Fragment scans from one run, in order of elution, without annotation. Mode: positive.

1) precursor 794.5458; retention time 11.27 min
86.0971 : 239 | 91.9309 : 77 | 114.1029 : 55 | 125.0004 : 144 | 184.0739 : 1000 | 198.0896 : 174 | 794.5483 : 208

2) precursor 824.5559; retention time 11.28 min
86.0970 : 164 | 91.9312 : 111 | 125.0002 : 55 | 184.0738 : 1000 | 824.5511 : 119

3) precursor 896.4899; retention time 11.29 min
86.0972 : 188 | 125.0001 : 104 | 184.0738 : 1000 | 185.0777 : 52 | 896.4948 : 115

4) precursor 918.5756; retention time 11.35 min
86.0972 : 221 | 91.9296 : 58 | 125.0005 : 109 | 184.0739 : 1000 | 918.5853 : 105

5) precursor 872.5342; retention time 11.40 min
86.0972 : 208 | 125.0001 : 108 | 184.0738 : 1000 | 872.5382 : 109

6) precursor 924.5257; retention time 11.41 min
86.0972 : 255 | 124.9999 : 128 | 184.0739 : 1000 | 924.5181 : 122

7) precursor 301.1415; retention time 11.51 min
91.9296 : 12 | 91.9346 : 8 | 102.0918 : 16 | 106.0655 : 42 | 126.8501 : 7 | 164.9212 : 30 | 301.1419 : 1000

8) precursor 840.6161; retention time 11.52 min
86.0972 : 190 | 91.9335 : 68 | 125.0006 : 87 | 184.0740 : 1000 | 782.5714 : 122

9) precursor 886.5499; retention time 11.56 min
86.0973 : 255 | 91.9299 : 221 | 125.0004 : 127 | 184.0737 : 1000 | 886.5513 : 205

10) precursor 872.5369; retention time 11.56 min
86.0972 : 359 | 91.9288 : 189 | 125.0003 : 61 | 146.9821 : 260 | 184.0738 : 1000 | 804.5483 : 169 | 872.5372 : 66

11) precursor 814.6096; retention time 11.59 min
86.0973 : 150 | 124.9997 : 77 | 184.0738 : 1000 | 756.5515 : 121

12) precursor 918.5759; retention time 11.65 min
86.0972 : 188 | 125.0004 : 121 | 184.0739 : 1000 | 918.5813 : 124

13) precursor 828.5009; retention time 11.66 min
60.0816 : 49 | 86.0972 : 234 | 91.9313 : 129 | 125.0000 : 94 | 184.0740 : 1000

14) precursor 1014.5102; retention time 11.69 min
86.0972 : 269 | 91.9318 : 91 | 125.0002 : 108 | 184.0738 : 1000 | 1014.5150 : 136

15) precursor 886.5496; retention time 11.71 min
86.0972 : 295 | 91.9332 : 108 | 125.0004 : 128 | 184.0739 : 1000 | 198.0896 : 89 | 886.5549 : 148

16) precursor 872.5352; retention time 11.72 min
86.0972 : 251 | 125.0000 : 122 | 146.9821 : 121 | 184.0740 : 1000 | 804.5431 : 115 | 872.5318 : 135

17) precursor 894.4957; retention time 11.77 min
86.0971 : 294 | 91.9319 : 47 | 125.0003 : 159 | 184.0739 : 1000 | 317.9785 : 47 | 894.4952 : 87

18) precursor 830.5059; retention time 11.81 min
86.0972 : 205 | 125.0004 : 110 | 184.0739 : 1000 | 185.0775 : 77 | 830.5012 : 59

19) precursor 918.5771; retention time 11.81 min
86.0972 : 187 | 125.0004 : 118 | 184.0739 : 1000 | 185.0775 : 41 | 918.5797 : 152

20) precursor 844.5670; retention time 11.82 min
86.0972 : 292 | 91.9336 : 137 | 125.0002 : 125 | 184.0739 : 1000 | 844.5590 : 148

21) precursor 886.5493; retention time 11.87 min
86.0972 : 257 | 91.9289 : 123 | 125.0002 : 88 | 184.0739 : 1000 | 886.5475 : 170

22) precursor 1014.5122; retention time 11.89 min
86.0973 : 218 | 125.0001 : 119 | 184.0738 : 1000 | 1014.5150 : 113

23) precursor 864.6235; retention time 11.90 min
86.0971 : 160 | 125.0002 : 88 | 184.0737 : 1000 | 806.5729 : 117

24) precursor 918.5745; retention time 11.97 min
86.0972 : 205 | 125.0003 : 112 | 184.0739 : 1000 | 918.5759 : 144

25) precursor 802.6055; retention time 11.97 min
59.0611 : 46 | 86.0972 : 167 | 91.9290 : 68 | 125.0003 : 103 | 146.9819 : 41 | 184.0738 : 1000 | 744.5581 : 140 | 745.5512 : 53

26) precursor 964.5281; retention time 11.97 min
86.0973 : 367 | 91.9314 : 201 | 125.0006 : 60 | 146.9822 : 399 | 184.0739 : 359 | 645.4866 : 478 | 646.4904 : 127 | 769.4813 : 123 | 828.5535 : 1000 | 829.5587 : 344

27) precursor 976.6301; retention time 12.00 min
86.0972 : 247 | 125.0005 : 94 | 184.0739 : 1000 | 918.5781 : 254 | 919.5807 : 93

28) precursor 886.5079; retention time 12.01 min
86.0972 : 266 | 91.9293 : 66 | 125.0000 : 95 | 146.9821 : 154 | 184.0738 : 1000 | 185.0770 : 59 | 645.4846 : 128 | 828.5536 : 198 | 829.5471 : 77

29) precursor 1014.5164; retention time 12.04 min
86.0972 : 215 | 91.9328 : 69 | 125.0003 : 142 | 184.0738 : 1000 | 185.0772 : 49 | 978.5328 : 40 | 1014.5131 : 103

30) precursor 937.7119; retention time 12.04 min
86.0973 : 218 | 91.9328 : 52 | 125.0003 : 106 | 132.9054 : 164 | 184.0739 : 1000 | 806.5695 : 203 | 807.5751 : 94

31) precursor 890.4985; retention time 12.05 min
84.9120 : 147 | 86.0972 : 239 | 125.0002 : 115 | 184.0739 : 1000 | 832.5927 : 92 | 890.5089 : 70

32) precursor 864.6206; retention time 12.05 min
86.0972 : 151 | 125.0003 : 79 | 184.0738 : 1000 | 806.5709 : 168 | 807.5744 : 57

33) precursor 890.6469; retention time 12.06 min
84.9120 : 137 | 86.0972 : 258 | 125.0004 : 120 | 184.0738 : 1000 | 185.0774 : 63 | 832.5974 : 77

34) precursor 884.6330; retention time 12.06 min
86.0972 : 184 | 125.0001 : 71 | 184.0739 : 1000 | 826.5743 : 154

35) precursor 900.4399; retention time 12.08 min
86.0972 : 240 | 125.0001 : 128 | 184.0739 : 1000 | 185.0771 : 50 | 900.4384 : 69

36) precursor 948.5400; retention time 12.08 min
86.0973 : 235 | 125.0002 : 107 | 146.9818 : 64 | 184.0739 : 1000 | 185.0768 : 65 | 828.5523 : 63

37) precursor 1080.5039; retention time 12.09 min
86.0972 : 226 | 91.9279 : 69 | 91.9339 : 65 | 125.0002 : 141 | 184.0739 : 1000 | 1080.4998 : 247

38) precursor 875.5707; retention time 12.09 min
86.0972 : 254 | 91.9302 : 42 | 125.0003 : 104 | 146.9819 : 136 | 184.0741 : 1000 | 655.5261 : 48 | 838.5853 : 100

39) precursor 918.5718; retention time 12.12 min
86.0972 : 208 | 125.0003 : 117 | 184.0737 : 1000 | 918.5787 : 130

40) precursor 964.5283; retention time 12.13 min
86.0971 : 501 | 91.0547 : 49 | 91.9277 : 78 | 91.9336 : 133 | 102.1282 : 42 | 125.0003 : 68 | 146.9821 : 503 | 184.0737 : 809 | 645.4874 : 454 | 646.4852 : 227 | 770.4775 : 47 | 828.5533 : 1000 | 829.5573 : 386 | 964.5347 : 62

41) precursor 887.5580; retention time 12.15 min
86.0972 : 171 | 95.0862 : 45 | 125.0002 : 94 | 184.0738 : 1000 | 185.0775 : 80 | 341.3060 : 76 | 627.5357 : 166 | 628.5383 : 58 | 828.5771 : 74 | 829.5779 : 65 | 830.5058 : 49

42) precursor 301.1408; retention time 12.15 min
67.0986 : 19 | 91.9296 : 171 | 102.0919 : 53 | 106.0657 : 161 | 113.0603 : 22 | 151.9402 : 22 | 179.0718 : 25 | 185.0126 : 26 | 301.1425 : 1000

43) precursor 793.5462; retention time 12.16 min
86.0972 : 411 | 91.9303 : 89 | 125.0001 : 71 | 146.9822 : 279 | 184.0738 : 1000 | 542.4918 : 425 | 543.4954 : 137 | 666.4822 : 103 | 667.4875 : 52 | 725.5591 : 544 | 726.5614 : 143

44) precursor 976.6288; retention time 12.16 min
86.0972 : 201 | 125.0004 : 95 | 184.0739 : 1000 | 918.5759 : 225 | 919.5833 : 81

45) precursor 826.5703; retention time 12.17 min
86.0972 : 163 | 125.0003 : 89 | 184.0738 : 1000 | 826.5740 : 126

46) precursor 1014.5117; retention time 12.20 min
86.0972 : 208 | 125.0003 : 139 | 184.0739 : 1000 | 185.0770 : 49 | 1014.5130 : 105

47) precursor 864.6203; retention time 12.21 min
86.0972 : 154 | 125.0003 : 75 | 184.0738 : 1000 | 806.5706 : 148 | 807.5740 : 47

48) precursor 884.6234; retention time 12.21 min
86.0972 : 143 | 125.0003 : 86 | 184.0739 : 1000 | 826.5743 : 175 | 827.5774 : 61

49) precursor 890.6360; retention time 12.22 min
86.0972 : 188 | 125.0004 : 93 | 184.0738 : 1000 | 832.5881 : 151 | 833.5893 : 56

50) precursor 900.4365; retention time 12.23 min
86.0972 : 232 | 91.9296 : 51 | 125.0003 : 134 | 184.0739 : 1000 | 185.0775 : 54 | 900.4318 : 57

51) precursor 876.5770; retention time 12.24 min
86.0972 : 193 | 125.0003 : 109 | 184.0739 : 1000

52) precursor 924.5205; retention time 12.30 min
86.0972 : 214 | 125.0003 : 125 | 184.0739 : 1000 | 185.0774 : 52 | 924.5264 : 135

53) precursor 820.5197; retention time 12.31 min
86.0973 : 292 | 125.0003 : 103 | 162.9558 : 81 | 184.0740 : 1000 | 761.4500 : 76 | 820.5294 : 150

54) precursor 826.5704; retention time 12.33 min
86.0972 : 178 | 125.0002 : 105 | 184.0737 : 1000 | 826.5735 : 91

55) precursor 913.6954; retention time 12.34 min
86.0972 : 155 | 125.0001 : 89 | 184.0738 : 1000 | 782.5704 : 195 | 783.5727 : 75

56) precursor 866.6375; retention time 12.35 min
86.0972 : 170 | 125.0003 : 88 | 184.0738 : 1000 | 808.5861 : 163 | 809.5901 : 54

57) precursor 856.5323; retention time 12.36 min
86.0972 : 196 | 125.0002 : 103 | 184.0737 : 1000 | 185.0775 : 43

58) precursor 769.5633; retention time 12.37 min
86.0972 : 166 | 125.0002 : 101 | 184.0737 : 1000

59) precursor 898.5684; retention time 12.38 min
86.0972 : 376 | 125.0003 : 99 | 146.9822 : 234 | 184.0738 : 1000 | 185.0775 : 47 | 647.5013 : 93 | 679.5243 : 49 | 782.5646 : 45 | 830.5681 : 285 | 831.5727 : 92

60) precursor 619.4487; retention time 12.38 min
81.0706 : 152 | 91.9300 : 114 | 107.0497 : 91 | 109.1016 : 41 | 160.0759 : 168 | 188.0711 : 1000 | 189.0744 : 81 | 216.0663 : 264 | 369.3536 : 214

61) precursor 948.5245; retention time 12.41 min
86.0972 : 245 | 125.0004 : 143 | 184.0739 : 1000 | 185.0771 : 49 | 948.5267 : 116

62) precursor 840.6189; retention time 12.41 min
86.0972 : 160 | 125.0003 : 88 | 184.0739 : 1000 | 782.5707 : 163 | 783.5742 : 46

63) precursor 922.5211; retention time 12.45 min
86.0972 : 184 | 125.0003 : 121 | 184.0738 : 1000 | 922.5274 : 142

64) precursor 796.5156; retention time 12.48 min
86.0972 : 333 | 91.9306 : 49 | 125.0003 : 110 | 162.9561 : 66 | 184.0739 : 1000 | 737.4533 : 68 | 796.5184 : 129

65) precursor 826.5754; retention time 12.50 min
86.0972 : 185 | 91.9304 : 40 | 125.0003 : 104 | 184.0739 : 1000 | 185.0777 : 41 | 826.5707 : 99

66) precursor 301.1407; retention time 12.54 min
78.0783 : 21 | 89.0604 : 30 | 91.9327 : 36 | 102.0919 : 53 | 106.0654 : 108 | 241.0711 : 23 | 301.1424 : 1000

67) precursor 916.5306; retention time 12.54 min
86.0973 : 271 | 125.0004 : 103 | 146.9822 : 198 | 184.0738 : 1000 | 597.4836 : 82 | 780.5530 : 231 | 781.5560 : 109 | 784.5810 : 60 | 858.5659 : 52

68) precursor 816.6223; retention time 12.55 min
86.0972 : 158 | 125.0002 : 92 | 184.0738 : 1000 | 758.5710 : 156 | 759.5745 : 49

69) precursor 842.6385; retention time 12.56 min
86.0972 : 157 | 125.0003 : 87 | 184.0739 : 1000 | 185.0775 : 42 | 784.5869 : 149 | 785.5891 : 50

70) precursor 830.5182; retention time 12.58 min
86.0972 : 245 | 125.0003 : 101 | 146.9822 : 95 | 184.0739 : 1000

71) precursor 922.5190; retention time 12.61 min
86.0972 : 225 | 125.0004 : 113 | 184.0739 : 1000 | 922.5269 : 125

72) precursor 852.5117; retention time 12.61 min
86.0972 : 284 | 125.0002 : 101 | 146.9821 : 233 | 184.0739 : 1000 | 185.0776 : 74 | 597.4850 : 82 | 793.5941 : 57 | 852.5010 : 114

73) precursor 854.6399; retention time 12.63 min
86.0972 : 207 | 125.0004 : 84 | 146.9820 : 79 | 184.0739 : 1000 | 796.5874 : 103

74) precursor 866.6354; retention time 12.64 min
86.0972 : 170 | 125.0002 : 83 | 184.0738 : 1000 | 808.5849 : 140 | 809.5880 : 47

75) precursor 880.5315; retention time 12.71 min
86.0973 : 206 | 125.0002 : 113 | 146.9823 : 41 | 184.0739 : 1000 | 185.0779 : 47

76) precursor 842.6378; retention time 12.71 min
86.0972 : 158 | 125.0003 : 89 | 184.0738 : 1000 | 784.5859 : 167 | 785.5903 : 62

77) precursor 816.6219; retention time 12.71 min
86.0972 : 173 | 125.0002 : 94 | 184.0737 : 1000 | 758.5711 : 151 | 759.5729 : 53

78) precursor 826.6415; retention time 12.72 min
86.0972 : 163 | 125.0002 : 90 | 184.0737 : 1000 | 185.0773 : 42 | 768.5909 : 120 | 769.5939 : 41

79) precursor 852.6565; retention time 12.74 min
86.0972 : 157 | 125.0003 : 94 | 184.0738 : 1000 | 794.6072 : 110

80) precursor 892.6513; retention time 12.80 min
86.0972 : 152 | 125.0003 : 90 | 184.0738 : 1000 | 834.6022 : 176 | 835.6062 : 66

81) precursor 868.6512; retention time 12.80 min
86.0972 : 161 | 125.0003 : 83 | 184.0738 : 1000 | 810.6019 : 139 | 811.6060 : 53

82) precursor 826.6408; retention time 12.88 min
86.0972 : 162 | 125.0002 : 86 | 184.0738 : 1000 | 768.5914 : 130 | 769.5910 : 48

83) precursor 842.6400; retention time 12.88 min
86.0972 : 175 | 125.0004 : 77 | 146.9822 : 47 | 184.0738 : 1000 | 784.5858 : 102 | 785.5887 : 44

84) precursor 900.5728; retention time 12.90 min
67.0552 : 48 | 81.0706 : 46 | 86.0972 : 456 | 91.0549 : 48 | 91.9327 : 119 | 125.0004 : 86 | 146.9821 : 750 | 184.0739 : 636 | 341.3058 : 80 | 649.5181 : 543 | 650.5162 : 167 | 773.5092 : 137 | 832.5843 : 1000 | 833.5909 : 361

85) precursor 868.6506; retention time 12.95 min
86.0972 : 168 | 125.0003 : 90 | 184.0737 : 1000 | 810.6015 : 147 | 811.6051 : 53

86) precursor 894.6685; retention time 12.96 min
86.0972 : 196 | 125.0002 : 99 | 184.0738 : 1000 | 836.6175 : 175 | 837.6207 : 60

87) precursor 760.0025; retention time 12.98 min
86.0972 : 184 | 125.0002 : 97 | 184.0738 : 1000

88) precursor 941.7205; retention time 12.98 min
86.0972 : 160 | 125.0002 : 85 | 132.9050 : 44 | 184.0739 : 1000 | 810.6011 : 239 | 811.6054 : 71

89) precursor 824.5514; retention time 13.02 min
60.0816 : 49 | 71.0737 : 59 | 86.0972 : 476 | 91.9299 : 69 | 125.0003 : 126 | 139.0158 : 98 | 146.9820 : 56 | 162.9557 : 179 | 184.0738 : 1000 | 185.0776 : 75 | 198.0896 : 463 | 765.4793 : 85 | 765.6406 : 46 | 824.5491 : 257

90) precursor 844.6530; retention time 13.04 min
86.0971 : 168 | 125.0002 : 94 | 184.0737 : 1000 | 786.6022 : 177 | 787.6071 : 55

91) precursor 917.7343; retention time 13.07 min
86.0972 : 193 | 125.0003 : 88 | 184.0738 : 1000 | 786.6045 : 179 | 787.6030 : 75

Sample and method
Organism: Homo sapiens
Acquired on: Q-Exactive
Preparation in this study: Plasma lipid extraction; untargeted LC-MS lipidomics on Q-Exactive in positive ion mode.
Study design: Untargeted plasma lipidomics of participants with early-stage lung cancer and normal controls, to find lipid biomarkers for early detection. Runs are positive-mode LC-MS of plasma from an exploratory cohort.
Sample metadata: method: positive mode LC-MS, Q-Exactive; clinical group: normal control; material: plasma
Dataset: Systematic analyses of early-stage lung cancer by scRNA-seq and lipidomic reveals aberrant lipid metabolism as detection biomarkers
